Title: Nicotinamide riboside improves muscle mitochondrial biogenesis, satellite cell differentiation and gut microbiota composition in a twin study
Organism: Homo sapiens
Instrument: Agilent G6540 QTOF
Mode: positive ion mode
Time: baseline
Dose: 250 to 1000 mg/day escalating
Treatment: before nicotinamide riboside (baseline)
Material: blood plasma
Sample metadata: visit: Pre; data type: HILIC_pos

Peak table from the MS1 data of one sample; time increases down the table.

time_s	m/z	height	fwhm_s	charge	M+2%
158	494.810	6.4e2	9	-	-
158	243.207	5.4e2	14	-	-
158	139.050	5.4e2	9	-	-
158	114.091	5.3e2	46	-	-
158	158.118	4.7e2	3	-	-
158	498.403	4.4e2	4	-	-
159	336.314	1.1e3	45	-	-
159	231.084	8.6e2	5	-	-
159	157.170	6.0e2	20	-	-
159	195.147	6.0e2	13	-	-
159	155.118	4.0e2	6	-	-
159	311.314	1.3e3	20	-	-
159	209.102	1.1e3	5	-	-
159	239.149	8.0e2	45	-	-
159	325.202	4.7e2	15	-	-
159	172.097	4.4e2	6	-	-
160	114.055	7.4e2	6	-	-
160	226.127	4.5e2	4	-	-
161	299.139	1.5e3	7	1	-
161	143.118	1.2e3	9	-	-
161	319.285	8.4e2	8	-	-
161	169.099	5.2e2	8	-	-
161	356.079	4.7e2	5	-	-
161	141.102	4.9e2	5	-	-
161	675.676	4.4e2	25	-	-
161	214.182	3.8e2	8	-	-
162	497.423	8.5e2	40	-	-
163	704.341	5.1e2	3	-	-
163	147.982	4.8e2	5	-	-
163	309.300	4.7e2	7	-	-
163	484.343	6.5e2	4	-	-
163	454.373	5.0e2	7	-	-
163	214.179	4.6e2	4	-	-
163	290.283	4.4e2	7	-	-
164	660.374	1.9e3	6	1	-
164	129.103	8.1e2	5	-	-
164	672.524	4.6e2	7	-	-
164	381.342	4.1e2	6	-	-
164	682.356	2.1e3	5	1	-
165	192.102	8.6e2	6	-	-
165	299.137	7.5e2	6	-	-
165	601.471	5.6e2	4	-	-
165	237.233	5.5e2	17	-	-
165	484.401	5.1e2	7	-	-
166	923.013	1.1e3	66	-	-
166	469.393	9.1e2	26	-	-
166	541.452	6.2e2	34	-	-
166	688.521	3.8e2	14	-	-
167	337.143	8.7e2	8	-	-
167	265.118	7.0e2	3	-	-
167	137.045	5.9e2	4	-	-
167	213.195	5.0e2	8	-	-
167	312.156	4.6e2	21	-	-
167	185.164	4.5e2	6	-	-
167	294.204	3.8e2	5	-	-
167	409.373	6.3e2	7	-	-
167	538.534	5.0e2	7	-	-
168	358.093	6.0e2	5	-	-
168	538.538	5.0e2	27	-	-
168	760.582	4.1e2	7	-	-
168	111.055	3.8e2	5	-	-
169	351.329	7.2e2	31	-	-
169	158.963	6.8e2	4	-	-
169	708.502	5.1e2	6	-	-
169	410.349	4.9e2	17	-	-
169	408.333	4.7e2	6	-	-
169	513.419	8.4e2	35	-	-
169	363.310	6.9e2	12	-	-
169	208.133	4.4e2	6	-	-
169	290.285	4.3e2	6	-	-
169	385.349	4.1e2	10	-	-
169	572.456	3.9e2	8	-	-
170	627.535	1.7e3	5	-	-
170	644.495	8.2e2	44	-	-
170	909.547	7.3e2	6	1	-
170	257.222	5.2e2	15	-	-
170	160.109	5.3e2	6	-	-
170	484.381	4.1e2	5	-	-
170	629.502	4.0e2	12	-	-
171	625.518	6.4e2	7	-	-
171	133.076	5.7e2	3	-	-
172	658.510	9.1e2	36	1	-
172	382.378	6.5e2	31	-	-
172	167.074	5.3e2	5	-	-
172	157.134	5.4e2	35	-	-
172	325.200	4.7e2	10	-	-
173	226.159	1.3e3	31	-	-
173	175.144	4.7e2	4	-	-
173	372.274	4.1e2	19	-	-
174	365.347	5.1e2	6	-	-
174	364.307	4.5e2	12	-	-
174	623.501	4.4e2	6	-	-
174	319.283	4.3e2	4	-	-
174	542.425	4.3e2	12	-	-
174	440.355	3.7e2	9	-	-
174	557.445	7.1e2	15	-	-
174	223.216	4.9e2	8	-	-
174	541.446	4.6e2	7	-	-
174	366.372	4.2e2	6	-	-
174	131.161	4.2e2	11	-	-
